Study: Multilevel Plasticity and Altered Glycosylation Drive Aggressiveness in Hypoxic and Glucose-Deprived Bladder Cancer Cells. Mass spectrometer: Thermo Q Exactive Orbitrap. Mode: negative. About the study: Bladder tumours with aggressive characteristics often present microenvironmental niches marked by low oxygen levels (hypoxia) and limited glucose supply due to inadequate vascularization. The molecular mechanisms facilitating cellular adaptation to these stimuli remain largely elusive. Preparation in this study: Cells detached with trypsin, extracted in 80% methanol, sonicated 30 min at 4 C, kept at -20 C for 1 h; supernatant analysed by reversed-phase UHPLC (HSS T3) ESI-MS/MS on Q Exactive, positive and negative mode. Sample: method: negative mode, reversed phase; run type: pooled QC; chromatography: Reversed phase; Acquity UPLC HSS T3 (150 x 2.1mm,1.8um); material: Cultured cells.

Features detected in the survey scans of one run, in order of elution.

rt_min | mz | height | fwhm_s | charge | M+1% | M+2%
16.96 | 248.9132 | 6.7e4 | 34 | - | - | -
16.98 | 150.9773 | 7.4e4 | 28 | - | - | -
16.98 | 372.9026 | 6.1e4 | 11 | - | - | -
17.00 | 96.9537 | 1.2e5 | 26 | - | - | -
17.00 | 182.9667 | 7.4e4 | 24 | - | - | -
17.02 | 146.9278 | 8.4e4 | 19 | - | - | -
17.02 | 289.9386 | 5.6e4 | 16 | - | - | -
17.05 | 174.9444 | 1.3e5 | 12 | - | - | -
17.05 | 307.8898 | 8.8e4 | 7 | - | - | -
17.05 | 190.9151 | 8.1e4 | 7 | - | - | -
17.05 | 276.9079 | 7.5e4 | 36 | - | - | -
17.05 | 214.8620 | 7.0e4 | 17 | - | - | -
17.05 | 174.9636 | 5.6e4 | 22 | - | - | -
17.07 | 207.9484 | 1.6e5 | 28 | - | - | -
17.07 | 190.9433 | 9.3e4 | 22 | - | - | -
17.07 | 212.9160 | 6.9e4 | 17 | - | - | -
17.07 | 289.8545 | 6.7e4 | 28 | - | - | -
17.09 | 275.9182 | 8.8e4 | 44 | - | - | -
17.09 | 324.8799 | 7.0e4 | 20 | - | - | -
17.09 | 214.8980 | 6.8e4 | 11 | - | - | -
17.09 | 136.8715 | 6.6e4 | 18 | - | - | -
17.09 | 264.9642 | 5.9e4 | 11 | - | - | -
17.11 | 232.8794 | 7.7e4 | 32 | - | - | -
17.11 | 245.8601 | 6.5e4 | 15 | - | - | -
17.11 | 280.8796 | 6.4e4 | 13 | - | - | -
17.13 | 150.9759 | 1.0e5 | 74 | - | - | -
17.13 | 150.9204 | 7.7e4 | 52 | - | - | -
17.16 | 263.8663 | 7.7e4 | 19 | - | - | -
17.16 | 445.8134 | 7.7e4 | 25 | - | - | -
17.16 | 310.8720 | 6.9e4 | 44 | - | - | -
17.18 | 135.9013 | 6.2e4 | 16 | - | - | -
17.20 | 176.9619 | 9.5e4 | 25 | - | - | -
17.22 | 288.8071 | 6.6e4 | 17 | - | - | -
17.22 | 207.9411 | 6.1e4 | 16 | - | - | -
17.22 | 104.9198 | 5.6e4 | 7 | - | - | -
17.25 | 283.8525 | 8.1e4 | 16 | - | - | -
17.25 | 129.0185 | 7.9e4 | 21 | - | - | -
17.25 | 117.0549 | 6.8e4 | 42 | - | - | -
17.25 | 226.9134 | 6.7e4 | 28 | - | - | -
17.25 | 136.9317 | 6.3e4 | 25 | - | - | -
17.25 | 201.8795 | 5.5e4 | 12 | - | - | -
17.27 | 182.9667 | 7.4e4 | 25 | - | - | -
17.27 | 122.0240 | 6.5e4 | 22 | - | - | -
17.29 | 154.9468 | 6.1e4 | 26 | - | - | -
17.29 | 161.9327 | 6.0e4 | 30 | - | - | -
17.29 | 272.8837 | 5.9e4 | 20 | - | - | -
17.31 | 179.0031 | 1.0e5 | 32 | - | - | -
17.31 | 356.8432 | 7.9e4 | 52 | - | - | -
17.31 | 82.9531 | 6.7e4 | 12 | - | - | -
17.31 | 309.8693 | 6.5e4 | 20 | - | - | -
17.31 | 275.9181 | 6.4e4 | 16 | - | - | -
17.31 | 295.8943 | 5.6e4 | 15 | - | - | -
17.33 | 231.8544 | 6.5e4 | 11 | - | - | -
17.33 | 278.9435 | 6.1e4 | 21 | - | - | -
17.35 | 137.0350 | 6.6e4 | 36 | - | - | -
17.35 | 219.1757 | 6.1e4 | 8 | - | - | -
17.35 | 218.9637 | 6.1e4 | 20 | - | - | -
17.35 | 502.7624 | 6.0e4 | 16 | - | - | -
17.35 | 408.7915 | 5.6e4 | 5 | - | - | -
17.38 | 178.9654 | 2.5e5 | 9 | - | - | -
17.38 | 150.9884 | 8.3e4 | 42 | - | - | -
17.38 | 190.8584 | 6.8e4 | 15 | - | - | -
17.40 | 289.9384 | 6.6e4 | 12 | - | - | -
17.42 | 454.8198 | 7.4e4 | 25 | - | - | -
17.44 | 436.8178 | 7.2e4 | 37 | - | - | -
17.44 | 541.7122 | 6.8e4 | 16 | - | - | -
17.44 | 277.9047 | 6.7e4 | 25 | - | - | -
17.46 | 230.9644 | 7.1e4 | 96 | - | - | -
17.49 | 207.9144 | 1.1e5 | 13 | - | - | -
17.49 | 248.9133 | 7.3e4 | 33 | - | - | -
17.51 | 176.9518 | 7.1e4 | 42 | - | - | -
17.51 | 454.8053 | 6.6e4 | 20 | - | - | -
17.51 | 357.8084 | 5.5e4 | 9 | - | - | -
17.53 | 150.9911 | 1.2e5 | 15 | - | - | -
17.53 | 174.9675 | 9.7e4 | 11 | - | - | -
17.53 | 379.8215 | 5.9e4 | 21 | - | - | -
17.55 | 179.0437 | 8.3e4 | 15 | - | - | -
17.55 | 161.9327 | 7.7e4 | 16 | - | - | -
17.55 | 174.8650 | 7.2e4 | 19 | - | - | -
17.58 | 136.8715 | 6.5e4 | 11 | - | - | -
17.60 | 218.8860 | 8.5e4 | 13 | - | - | -
17.60 | 148.9838 | 6.8e4 | 13 | - | - | -
17.60 | 121.9059 | 6.7e4 | 15 | - | - | -
17.60 | 226.9814 | 6.6e4 | 50 | - | - | -
17.60 | 264.9641 | 5.7e4 | 13 | - | - | -
17.62 | 285.8782 | 6.3e4 | 11 | - | - | -
17.62 | 171.9042 | 5.8e4 | 17 | - | - | -
17.64 | 208.9611 | 5.9e4 | 5 | - | - | -
17.66 | 365.8851 | 7.4e4 | 36 | - | - | -
17.66 | 322.8523 | 6.4e4 | 21 | - | - | -
17.66 | 272.8837 | 6.4e4 | 12 | - | - | -
17.66 | 242.9083 | 5.6e4 | 8 | - | - | -
17.69 | 307.8908 | 7.3e4 | 37 | - | - | -
17.71 | 295.8327 | 7.2e4 | 33 | - | - | -
17.71 | 212.9161 | 6.7e4 | 29 | - | - | -
17.71 | 244.9141 | 5.4e4 | 9 | - | - | -
17.73 | 257.8199 | 7.8e4 | 36 | - | - | -
17.73 | 424.8193 | 7.2e4 | 20 | - | - | -
17.73 | 336.8936 | 7.0e4 | 11 | - | - | -
17.73 | 115.9199 | 6.2e4 | 9 | - | - | -
17.75 | 248.8480 | 5.8e4 | 12 | - | - | -
17.77 | 277.9161 | 5.2e4 | 17 | - | - | -
17.80 | 214.8979 | 8.2e4 | 16 | - | - | -
17.80 | 224.9276 | 6.5e4 | 16 | - | - | -
17.80 | 482.8125 | 6.5e4 | 12 | - | - | -
17.82 | 150.9885 | 7.6e4 | 13 | - | - | -
17.84 | 96.9537 | 9.9e4 | 34 | - | - | -
17.84 | 146.9279 | 9.5e4 | 28 | - | - | -
17.84 | 190.9132 | 9.4e4 | 28 | - | - | -
17.84 | 214.8624 | 8.9e4 | 25 | - | - | -
17.86 | 356.8935 | 6.4e4 | 13 | - | - | -
